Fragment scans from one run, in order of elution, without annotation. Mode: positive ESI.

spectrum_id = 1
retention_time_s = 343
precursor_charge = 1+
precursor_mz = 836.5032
         m/z         Int.
=========================
     110.071          483
     178.134          129
     183.149          910
     211.144          672
     217.134           51
     223.156          618
     229.155           65
     244.166          155
     251.151          751
     279.171          147
     308.199           90
     321.128          181
     349.123          160
     376.225          999
     421.284           97
     433.295           68
     461.290          341
     488.290           60
     489.310           55
     586.365          515
     699.451           53
     836.509          566
END

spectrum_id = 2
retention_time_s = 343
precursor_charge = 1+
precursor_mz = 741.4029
         m/z         Int.
=========================
      84.046           87
      86.098          219
     102.057          152
     130.052           82
     183.153          120
     189.090          128
     211.148           55
     213.091          111
     217.138           65
     227.107           58
     229.159          139
     230.118          999
     244.134           68
     272.155          556
     300.150          861
     329.189           67
     338.120          138
     366.116          111
     413.238          569
     485.192           69
     512.306          171
     513.187          100
END

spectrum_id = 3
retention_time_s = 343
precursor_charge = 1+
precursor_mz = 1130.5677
         m/z         Int.
=========================
     120.081           39
     136.076           34
     155.081           82
     183.149          138
     217.134           39
     230.114          151
     233.129           60
     240.171           29
     245.129           31
     252.135           56
     261.124           40
     337.224          257
     365.219          178
     484.293           30
     528.283           28
     577.299           34
     594.325          241
     741.393           56
     744.408           68
     772.402          103
     984.480           46
    1001.506          999
END

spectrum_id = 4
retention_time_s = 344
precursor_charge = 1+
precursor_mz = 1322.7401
         m/z         Int.
=========================
     120.080           83
     169.133           63
     197.128           70
     217.134           79
     245.128           77
     296.197           66
     298.176          147
     342.181          145
     358.213           46
     397.246          159
     427.271           90
     455.265          172
     472.292           65
     486.271           51
     496.313           83
     555.328           58
     583.324          325
     827.429          999
     926.497           63
     950.569           78
    1078.627          204
    1322.732          489
END

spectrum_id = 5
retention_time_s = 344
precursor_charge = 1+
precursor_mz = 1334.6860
         m/z         Int.
=========================
     147.076           76
     229.155           56
     244.129          393
     245.131           95
     268.166           50
     278.150          246
     279.153           62
     296.161           71
     341.182          999
     342.185          319
     391.235           86
     488.251           77
     526.270           50
     599.318          139
     600.321          121
     617.328           53
     674.340           51
     698.385          155
     699.388          182
     716.396           54
     717.398           65
     848.438           87
END

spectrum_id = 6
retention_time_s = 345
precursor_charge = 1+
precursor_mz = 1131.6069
         m/z         Int.
=========================
     136.076           62
     155.081          177
     183.149          326
     211.144          106
     217.134          167
     235.144           89
     240.171           67
     245.129          117
     252.135           85
     263.139           76
     268.166           53
     337.224          381
     365.219          271
     450.308          130
     471.282          107
     478.303          217
     625.356          999
     772.421           73
     869.475          399
     984.551           57
    1002.511          152
    1131.603          585
END

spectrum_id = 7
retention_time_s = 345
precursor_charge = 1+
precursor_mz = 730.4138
         m/z         Int.
=========================
      86.098          122
     110.073          268
     116.072          101
     120.083           74
     153.080          317
     181.075          367
     183.153          426
     211.148          247
     217.138           77
     223.160          102
     229.159          999
     249.139          154
     251.155          158
     294.162          447
     326.215          128
     361.159          159
     379.169          210
     389.154           69
     407.165           86
     439.301          220
     504.303          141
     689.449           92
END

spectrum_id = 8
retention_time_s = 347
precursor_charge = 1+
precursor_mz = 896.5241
         m/z         Int.
=========================
     115.086           38
     120.081           62
     183.149           44
     198.124           44
     217.134          103
     226.119          338
     229.155           50
     244.130           38
     245.129           97
     279.171           57
     325.188          253
     342.182           41
     357.214           71
     360.192           56
     376.225          122
     396.262           46
     422.241           33
     424.257          110
     473.277          999
     521.309           32
     572.346           39
     896.519          204
END

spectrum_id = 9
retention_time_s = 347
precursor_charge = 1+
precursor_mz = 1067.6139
         m/z         Int.
=========================
     169.134          183
     183.149          329
     197.129          234
     199.108          236
     211.144          354
     217.134          197
     227.103          496
     229.118          140
     245.129          138
     310.213          494
     311.216          218
     344.182          999
     345.185          411
     381.250          285
     382.254          168
     409.282          131
     480.318          235
     481.321          208
     588.304          415
     589.307          470
     660.344          185
     725.442          262
END

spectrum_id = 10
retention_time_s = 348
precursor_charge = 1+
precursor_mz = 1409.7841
         m/z         Int.
=========================
     155.081          118
     169.134           69
     183.149          322
     197.129           77
     211.144          181
     217.134           70
     230.114          215
     252.134           77
     310.213          271
     337.224          417
     365.219          333
     409.283           87
     473.276           99
     577.299           73
     594.325          600
     609.340           88
     816.464          113
     838.445          346
    1001.507          135
    1180.674          185
    1392.752           87
    1409.777          999
END

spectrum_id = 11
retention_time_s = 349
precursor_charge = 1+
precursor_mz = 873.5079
         m/z         Int.
=========================
      98.060           25
     120.081           61
     126.055           20
     185.092           55
     217.134           95
     245.129           81
     263.139           20
     279.171           57
     284.161          121
     342.182           37
     360.192           48
     376.224          122
     401.240           23
     473.275          999
     572.344           35
END

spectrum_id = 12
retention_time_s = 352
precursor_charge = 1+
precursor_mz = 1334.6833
         m/z         Int.
=========================
     147.076           60
     183.149           35
     244.129          342
     268.166           48
     278.150          246
     296.161           71
     341.182          999
     377.219           43
     391.235           88
     395.230           37
     419.230           50
     488.252           88
     526.269           55
     599.319          191
     617.329           75
     673.337           64
     698.387          249
     716.396           98
     847.436           98
     994.503           39
    1013.510           54
    1334.671           78
END

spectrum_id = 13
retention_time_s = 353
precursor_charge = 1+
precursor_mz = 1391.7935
         m/z         Int.
=========================
     169.134          155
     183.149          185
     198.124          114
     199.108          108
     211.145          116
     217.134          162
     226.120          619
     227.103          266
     229.156          213
     244.131          130
     325.189          419
     344.183          527
     396.227          304
     588.306          239
     592.348          119
     640.351          115
     659.345          168
     804.502          420
     983.527          488
    1048.625          143
    1179.650          328
    1391.785          999
END

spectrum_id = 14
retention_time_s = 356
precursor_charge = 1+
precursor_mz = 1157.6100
         m/z         Int.
=========================
     120.081          134
     183.149           47
     217.134          116
     245.129          104
     267.171           65
     314.187           44
     342.182          276
     355.161           70
     358.212           72
     427.271          158
     455.266          312
     472.292          146
     486.270           79
     555.329           92
     583.324          838
     749.427           60
     781.458           81
     827.428          999
     859.470           72
     877.479          104
     928.555           53
    1025.561           63
END

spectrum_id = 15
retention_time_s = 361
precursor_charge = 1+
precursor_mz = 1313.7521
         m/z         Int.
=========================
     120.081           71
     169.134           39
     171.150           49
     183.150           35
     199.145           42
     217.134           98
     229.156           49
     233.130           43
     245.130           92
     279.172           64
     342.183           45
     360.194           69
     376.226          122
     377.229           53
     473.278          999
     474.282          581
     572.347           64
     573.350           56
     770.351           44
     770.487          129
     771.354           47
     771.489          206
END

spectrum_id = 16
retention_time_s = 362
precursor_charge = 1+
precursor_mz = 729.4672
         m/z         Int.
=========================
     126.131           23
     150.084           28
     150.106          741
     176.110           77
     178.073           34
     178.102          999
     183.154           44
     211.149           41
     229.132           30
     229.161          331
     234.130           21
     245.183           34
     263.158           40
     263.193          440
     291.131           28
     291.149           76
     291.189          917
     439.303           47
     473.336           30
     501.332          173
     552.390           39
END

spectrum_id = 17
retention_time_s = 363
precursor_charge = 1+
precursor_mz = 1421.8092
         m/z         Int.
=========================
     169.133           66
     197.127           63
     199.107           67
     217.133          108
     227.101           57
     245.127          106
     296.196           69
     298.175          132
     342.180          163
     344.181          121
     397.244          137
     427.270          100
     455.264          179
     472.291           83
     496.312           68
     583.323          351
     926.497          999
     927.500           87
     950.570           69
    1025.564           66
    1078.629          186
    1421.802          548
END

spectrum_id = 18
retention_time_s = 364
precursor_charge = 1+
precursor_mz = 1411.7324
         m/z         Int.
=========================
     155.081          190
     183.149          331
     211.144           70
     217.134          136
     230.114          280
     245.129           77
     252.134          130
     337.224          574
     365.218          526
     383.230          102
     411.224          170
     473.276          108
     574.287          116
     577.298           72
     581.343           67
     594.324          999
     595.327           79
     609.339          313
     772.398           71
     838.443          461
    1001.503          150
    1411.739          129
END

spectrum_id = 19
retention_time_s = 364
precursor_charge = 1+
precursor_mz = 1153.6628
         m/z         Int.
=========================
     120.081           47
     169.133          115
     197.128          114
     217.134           81
     245.129           63
     279.171           47
     296.197           93
     298.176           37
     342.181           27
     360.192           42
     376.224           96
     386.205           31
     395.266           33
     397.245           24
     473.275          999
     564.315           51
     572.344           54
     582.324           40
     663.381          133
     664.366           27
     681.392          182
    1153.653          128
END

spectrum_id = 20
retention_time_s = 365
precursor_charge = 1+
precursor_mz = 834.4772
         m/z         Int.
=========================
      98.060           32
     120.081           72
     126.055           26
     136.076           44
     195.113           21
     217.134          123
     235.145           70
     245.129           90
     263.139           57
     279.171           77
     342.182           47
     360.192           69
     376.224          147
     473.276          999
     572.344           52
     834.470           22
END

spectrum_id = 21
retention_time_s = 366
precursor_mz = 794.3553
         m/z         Int.
=========================
      98.060           27
     120.081           33
     126.055           26
     144.081           30
     183.150           26
     192.084          257
     195.113           33
     198.124           25
     212.103           37
     216.098           58
     217.082           53
     226.119          135
     229.155          130
     234.109           37
     244.130           41
     314.136           28
     323.172           56
     331.161          202
     339.153          109
     341.182           29
     367.148          132
     428.215          999
END

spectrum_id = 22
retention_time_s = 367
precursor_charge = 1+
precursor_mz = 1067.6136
         m/z         Int.
=========================
     120.081           80
     169.133           88
     183.149          318
     199.108          189
     211.144          726
     217.134          192
     227.103          361
     229.118          124
     229.155          124
     244.129           86
     245.129          118
     282.218          118
     310.213          887
     344.181          999
     409.282          688
     480.318          935
     491.250           89
     577.371           95
     588.303          782
     659.340          251
     724.438          313
     938.501          122
END

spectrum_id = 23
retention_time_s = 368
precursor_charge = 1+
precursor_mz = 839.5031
         m/z         Int.
=========================
     127.086          213
     155.081          165
     183.149          718
     211.144          589
     217.134          274
     245.129          155
     284.140          141
     302.150          163
     310.213          689
     370.213          120
     387.240          102
     395.303          104
     399.204          109
     423.298          252
     484.292          185
     512.287          239
     538.359          142
     583.361          187
     611.356          454
     696.444          205
     724.439          999
     839.502          231
END

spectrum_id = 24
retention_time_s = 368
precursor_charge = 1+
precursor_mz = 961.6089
         m/z         Int.
=========================
     167.118           67
     183.149          196
     195.113           81
     200.139          220
     211.144          221
     215.139          144
     229.155           72
     308.198          676
     310.213          183
     325.187           72
     325.225           72
     379.272          368
     407.266          999
     492.355          252
     520.349          746
     521.309           79
     606.398          107
     617.367          111
     634.393          547
     719.482          138
     734.481          899
     747.476          908
END

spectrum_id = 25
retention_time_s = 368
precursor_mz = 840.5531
         m/z         Int.
=========================
      89.059          999
     101.059           82
     127.086          103
     133.086          907
     147.101           89
     155.081           69
     177.112          206
     183.149          302
     211.144          242
     212.147           78
     217.134          106
     245.129           68
     310.213          215
     311.216          125
     423.296           75
     424.301           65
     485.294           62
     513.291           63
     584.362           62
     612.357          142
     697.445           83
     725.442          396
END

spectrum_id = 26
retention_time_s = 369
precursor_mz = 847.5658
         m/z         Int.
=========================
      98.060           54
     126.055           46
     167.118           50
     183.149          339
     195.113           55
     211.144          364
     215.139          162
     230.114           49
     251.212           48
     308.198          485
     310.213          229
     328.224           49
     379.272          271
     393.288           75
     407.266          814
     421.282          187
     423.297           90
     492.355          258
     520.349          999
     605.439          145
     633.434          931
     734.481          112
END

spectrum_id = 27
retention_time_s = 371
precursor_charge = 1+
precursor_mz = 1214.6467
         m/z         Int.
=========================
     127.086           66
     155.081          233
     183.149          398
     213.087           88
     217.134          235
     229.155           63
     235.144           80
     240.171           94
     245.129          133
     252.135          148
     263.139           99
     337.224          727
     344.182          308
     360.193           62
     365.219          496
     577.299           75
     583.324           67
     609.340          145
     708.393          982
     871.471          222
     952.514          431
    1214.646          999
END

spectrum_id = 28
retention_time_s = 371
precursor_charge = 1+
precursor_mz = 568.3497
         m/z         Int.
=========================
      89.060           52
     130.065           37
     133.086           24
     183.150          107
     211.145           42
     229.155          999
     327.211           23
     439.293          128
END

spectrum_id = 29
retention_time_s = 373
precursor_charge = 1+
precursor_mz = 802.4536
         m/z         Int.
=========================
      98.060           46
     120.081          106
     126.055           40
     195.113           30
     203.122           95
     204.125           28
     217.134          138
     218.137           67
     231.117           46
     245.129           96
     246.133           52
     279.171           79
     280.175           48
     342.182           42
     343.185           37
     360.193           58
     361.196           48
     376.225          132
     377.228          116
     473.276          648
     474.280          999
     573.348           49
END

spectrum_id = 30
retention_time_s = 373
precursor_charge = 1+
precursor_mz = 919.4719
         m/z         Int.
=========================
     120.081          102
     127.086           61
     136.076           74
     155.081           97
     183.149           40
     217.134           67
     229.155          550
     233.128          123
     244.129           23
     245.129           57
     261.123           98
     270.145           28
     286.177          198
     337.223           46
     383.230          569
     390.182           49
     408.193           53
     505.251           36
     530.297          115
     562.266           39
     627.348           26
     790.411          999
END

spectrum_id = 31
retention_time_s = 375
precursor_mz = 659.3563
         m/z         Int.
=========================
     120.081           75
     127.086          177
     155.081          109
     183.149           25
     217.134           37
     229.155          999
     245.114           62
     246.116           22
     284.140           31
     302.150           68
     376.224           77
     399.203           24
     530.296          181
END

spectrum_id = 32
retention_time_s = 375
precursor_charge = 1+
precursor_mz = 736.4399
         m/z         Int.
=========================
      98.062          182
     120.083          843
     126.057          161
     167.121          136
     169.136          713
     195.116          204
     197.132          817
     217.138          192
     245.133          185
     296.203          789
     314.192          142
     342.188          999
     367.278          134
     395.274          285
     409.290          129
     439.243          126
     441.259          140
     510.318          197
     538.313          275
     609.388          231
     637.384          411
     708.457          172
END

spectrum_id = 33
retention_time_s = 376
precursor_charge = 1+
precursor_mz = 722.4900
         m/z         Int.
=========================
      86.098           30
      87.039           28
      87.046          178
      89.055          152
      89.062          999
     101.062          145
     103.078          160
     129.094           33
     131.073           35
     133.089          545
     145.089           26
     147.105          184
     177.116           99
     183.154           25
     191.132           71
     206.123           65
     229.161           90
     233.135           79
     235.160           34
     261.130           55
     319.210           25
     376.197           43
END

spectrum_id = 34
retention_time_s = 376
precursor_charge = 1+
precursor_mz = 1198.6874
         m/z         Int.
=========================
     155.081           72
     169.133          125
     183.149          199
     197.128          127
     211.144          217
     217.134          122
     229.155          481
     245.129          110
     286.177          153
     310.213          397
     381.288           96
     383.230          637
     409.282          147
     445.282           64
     473.276          264
     474.280           94
     544.351           72
     572.346          138
     627.351          422
     790.414          179
     816.466          242
    1198.684          999
END

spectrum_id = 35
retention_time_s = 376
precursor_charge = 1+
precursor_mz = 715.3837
         m/z         Int.
=========================
     186.095           33
     208.082           22
     208.092           40
     208.116          692
     229.159           67
     305.111           30
     305.129           50
     305.171          999
     333.166          330
     390.190           66
     487.244           32
     600.333           21
     618.341          242
END

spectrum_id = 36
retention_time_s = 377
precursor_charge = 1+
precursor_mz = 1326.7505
         m/z         Int.
=========================
     169.133          221
     217.134          213
     226.119          568
     229.155          469
     233.129          161
     245.129          153
     325.188          459
     383.230          442
     384.234          333
     424.257          197
     437.205          147
     473.277          999
     474.280          576
     537.277          147
     627.351          185
     628.355          259
     684.373          164
     685.374          147
     756.413          159
     854.478          324
     855.482          501
    1157.644          208
END

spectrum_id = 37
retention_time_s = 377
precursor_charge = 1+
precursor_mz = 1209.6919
         m/z         Int.
=========================
     120.080           57
     169.133          119
     183.149           28
     197.128          126
     217.134          101
     229.155           38
     242.114           49
     245.129           66
     279.171           59
     296.198          159
     342.182           36
     343.162           76
     360.192           55
     376.224          117
     395.266           75
     473.276          999
     539.283           61
     572.346           51
     620.341           51
     638.352          146
     719.409           52
     737.420          186
END

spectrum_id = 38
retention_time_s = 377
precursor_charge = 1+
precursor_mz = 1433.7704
         m/z         Int.
=========================
     169.133           87
     217.133           90
     245.129           66
     292.129           39
     310.140           30
     342.181          168
     355.161           28
     358.212           50
     381.214           71
     409.209          130
     427.271           93
     455.266          224
     472.292           82
     480.281           32
     486.271           48
     508.276          122
     555.329           52
     583.324          543
     607.346           59
     682.393           41
     827.429          999
     926.498           59
END

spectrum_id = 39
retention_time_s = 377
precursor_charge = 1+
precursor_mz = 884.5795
         m/z         Int.
=========================
     101.060           62
     103.076           35
     117.092           28
     120.082           23
     129.092           30
     131.071           87
     133.087          999
     147.103           60
     175.098           65
     177.114          234
     183.151           44
     191.129           35
     217.136           39
     221.141           65
     229.157           71
     230.116           62
     235.157           26
     244.132           32
     265.168           25
     367.237           34
     473.282           45
     555.321          111
END

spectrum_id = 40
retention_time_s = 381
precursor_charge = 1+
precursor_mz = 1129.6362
         m/z         Int.
=========================
     120.081           71
     183.149          139
     211.144          150
     214.054           41
     217.134          100
     229.155           46
     245.129           73
     249.091          105
     279.171           54
     310.213          136
     342.182           41
     360.192           42
     376.224           97
     409.282           71
     459.227           75
     473.276          999
     558.296           97
     572.344           60
     583.324           38
     593.366           52
     639.353           77
     657.363          198
END

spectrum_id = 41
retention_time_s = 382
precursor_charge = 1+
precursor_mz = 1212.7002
         m/z         Int.
=========================
     120.080           87
     181.097           80
     183.149          207
     211.144          184
     217.134          196
     229.155          209
     245.129          172
     280.166           86
     298.177           70
     310.213          157
     342.182           84
     344.182          118
     376.224          110
     383.230          220
     455.266           71
     473.276          999
     583.324           87
     625.372           78
     627.346          179
     740.419          158
     830.479           86
    1212.686          567
END

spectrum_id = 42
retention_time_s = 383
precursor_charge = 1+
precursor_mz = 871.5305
         m/z         Int.
=========================
      98.060           28
     120.081           70
     126.055           26
     173.129           96
     195.114           21
     201.124           90
     217.134          111
     227.103           27
     245.129           91
     255.171           21
     263.140           20
     279.172           64
     300.193           89
     342.182           52
     344.183           46
     360.193           57
     376.225          123
     399.262           21
     455.266           23
     473.276          999
     572.345           46
     583.324           28
END

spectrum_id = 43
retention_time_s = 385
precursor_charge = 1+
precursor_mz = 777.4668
         m/z         Int.
=========================
      86.096           20
      95.060           45
     183.150           54
     198.103          999
     211.144           39
     226.098          508
     229.155          470
     234.124           36
     287.188           31
     311.188          241
     331.177           33
     339.182          694
     439.293          103
     521.324           30
     549.319          188
     552.377           20
     777.466          338
END

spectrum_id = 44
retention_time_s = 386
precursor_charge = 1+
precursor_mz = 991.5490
         m/z         Int.
=========================
     115.086           59
     198.124           60
     213.087           78
     226.119          405
     229.155           35
     243.137           37
     284.161           48
     312.156           79
     339.203          210
     440.251           39
     468.246          287
     537.268           33
     553.334           42
     567.314           33
     581.330          143
     650.351           47
     680.398          180
     779.393          102
     892.476          101
     933.559           64
     963.549           43
     991.555          999
END

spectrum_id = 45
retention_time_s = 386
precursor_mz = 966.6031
         m/z         Int.
=========================
     120.081          212
     126.055           53
     195.113           64
     215.139          141
     217.134          136
     229.155           49
     245.129          231
     342.182          531
     344.197          201
     413.256          401
     441.251          840
     457.281           63
     473.277           86
     526.340          297
     540.319          110
     554.335          766
     639.388          205
     653.403          252
     724.475           52
     752.470          699
     768.465          999
     966.598          196
END

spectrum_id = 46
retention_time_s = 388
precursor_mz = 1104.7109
         m/z         Int.
=========================
     133.086          516
     177.112          126
     183.149           88
     199.108           98
     200.139          172
     212.103           43
     227.103          167
     229.118           84
     308.197          105
     344.182          248
     409.246           58
     583.325           52
     818.961           63
     819.460          152
     926.501           49
     933.015           45
     948.477          139
     949.483           83
     982.039           58
     990.544          227
     991.045          999
     991.546          306
END

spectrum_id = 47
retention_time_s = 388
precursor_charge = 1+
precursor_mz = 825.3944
         m/z         Int.
=========================
     120.081          252
     132.044           76
     147.055          105
     185.071          186
     211.050          103
     217.134          132
     229.155          999
     245.129           83
     255.113           83
     256.108          338
     284.104          396
     308.103          136
     325.130          911
     376.224           69
     403.177          132
     422.183           86
     431.172          331
     450.177          994
     473.275          190
     597.245          406
     659.317           76
     825.391          354
END

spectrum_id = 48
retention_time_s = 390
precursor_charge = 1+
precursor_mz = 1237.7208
         m/z         Int.
=========================
     120.080           82
     169.133          101
     197.128          114
     217.133          139
     226.119          180
     229.154           85
     242.150          113
     245.129          118
     270.145          265
     296.197           94
     327.166          139
     371.193          424
     372.196          194
     376.224           93
     473.276          999
     474.279          624
     567.314          218
     568.316          159
     666.381          288
     667.385          308
     765.450          530
     766.453          775
END

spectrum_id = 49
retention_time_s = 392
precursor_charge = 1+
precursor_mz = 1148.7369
         m/z         Int.
=========================
     117.091           41
     127.075           30
     129.091           50
     131.070           87
     133.086          999
     147.102           57
     175.097           79
     177.112          253
     183.150           41
     191.128           37
     211.144           25
     217.134           30
     221.139           76
     227.119           33
     229.155           86
     245.114           27
     255.114           88
     283.109           35
     283.177           29
     583.331           33
     827.441           40
    1148.744          184
END

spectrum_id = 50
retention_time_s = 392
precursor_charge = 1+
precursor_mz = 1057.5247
         m/z         Int.
=========================
     130.066           32
     227.118          327
     229.155          174
     255.113          999
     283.108          423
     380.161          173
     493.243           21
     511.254           23
END

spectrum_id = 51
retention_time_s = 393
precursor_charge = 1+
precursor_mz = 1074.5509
         m/z         Int.
=========================
     130.066           27
     227.118          282
     228.122           95
     229.155          202
     230.159           52
     255.113          999
     256.116          354
     283.109          455
     284.112          189
     380.162          210
     381.165          122
     466.253           20
     493.244           38
     494.248           39
     511.254           63
     512.257           55
END

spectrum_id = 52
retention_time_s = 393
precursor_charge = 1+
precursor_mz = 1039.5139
         m/z         Int.
=========================
     130.066           48
     183.150           26
     227.119          403
     228.122          135
     229.156          184
     230.159           50
     255.114          999
     256.117          363
     283.109          340
     284.113          140
     380.163          106
     381.166           59
     473.278           42
END

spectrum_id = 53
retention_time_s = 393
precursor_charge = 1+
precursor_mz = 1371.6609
         m/z         Int.
=========================
     603.329           23
     604.332           21
     746.399           21
     771.420          122
     772.422          181
     800.416           23
     843.404          623
     844.407          999
END

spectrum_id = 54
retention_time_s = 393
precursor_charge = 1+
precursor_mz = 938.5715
         m/z         Int.
=========================
     127.086          171
     155.081          143
     183.149          739
     211.144          495
     215.139          182
     217.134          256
     229.155          338
     245.128          120
     284.140          115
     302.150          131
     310.213          455
     326.208          259
     423.297          179
     440.250          113
     484.292          135
     512.288          197
     583.356          121
     611.355          357
     637.427          153
     696.444          235
     724.439          999
     938.566          410
END

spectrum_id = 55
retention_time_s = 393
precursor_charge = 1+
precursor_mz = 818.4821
         m/z         Int.
=========================
      98.060           33
     120.081          112
     126.055           26
     195.113           23
     217.134          133
     219.150           71
     245.129          112
     247.145           36
     263.139           23
     279.171           81
     342.182           48
     360.192           60
     376.224          153
     473.276          999
     572.345           53
     620.344           42
     818.482           27
END

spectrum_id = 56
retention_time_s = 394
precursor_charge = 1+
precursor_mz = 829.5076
         m/z         Int.
=========================
     129.102          261
     130.086           93
     147.113           98
     183.149           50
     211.145           27
     212.104           21
     229.155           64
     244.129           28
     255.113           48
     283.239           37
     301.249          999
     771.470           47
END

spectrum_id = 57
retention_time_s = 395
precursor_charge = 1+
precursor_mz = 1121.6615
         m/z         Int.
=========================
     129.102           39
     147.112           21
     155.081           41
     167.081           21
     183.149           84
     185.092           52
     195.076           27
     213.087           26
     217.133           20
     229.155           36
     252.134           27
     301.249          123
     310.140           24
     337.224           98
     365.218           52
     429.215          101
     457.209           78
     577.299           63
     611.282           24
     775.415           30
     793.424          292
     821.419          999
END

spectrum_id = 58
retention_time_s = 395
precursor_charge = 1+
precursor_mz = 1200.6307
         m/z         Int.
=========================
     120.080           36
     127.086           60
     136.075           44
     155.081           87
     183.149           40
     217.134          112
     229.155          530
     245.129           60
     252.134           26
     270.145           24
     286.177          173
     337.224           49
     365.219           39
     383.230          999
     399.204           66
     408.194           29
     411.225          207
     530.298           43
     574.288          127
     627.351          430
     790.414          154
     818.414           30
END

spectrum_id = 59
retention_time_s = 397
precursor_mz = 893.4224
         m/z         Int.
=========================
     144.081           35
     147.076           44
     169.134           31
     183.149           49
     192.084          214
     212.103           38
     214.144          110
     226.119          145
     229.155           62
     242.139           60
     244.129          323
     323.171           68
     339.152          102
     341.207          103
     367.147          124
     410.203           59
     428.215           56
     430.230          105
     440.250          101
     454.291           82
     473.275           99
     527.281          999
END

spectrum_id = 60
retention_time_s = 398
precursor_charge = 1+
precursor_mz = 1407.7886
         m/z         Int.
=========================
     183.149          222
     184.108           62
     211.144          143
     212.103          348
     217.134          117
     229.155           79
     245.129           91
     279.171           54
     309.156          101
     310.213          142
     376.225          107
     394.247           85
     422.241          181
     473.276          999
     521.308          125
     620.373           87
     822.435          111
     836.451          139
     907.525           53
     917.512           52
     935.518          679
    1407.770          201
END

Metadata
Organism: Escherichia coli
Acquired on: Orbitrap ID-X
Preparation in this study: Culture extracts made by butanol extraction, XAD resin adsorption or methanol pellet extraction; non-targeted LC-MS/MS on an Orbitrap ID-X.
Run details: method: Orbitrap ID-X LC-MS/MS; extract: XAD resin; medium: LB
Title: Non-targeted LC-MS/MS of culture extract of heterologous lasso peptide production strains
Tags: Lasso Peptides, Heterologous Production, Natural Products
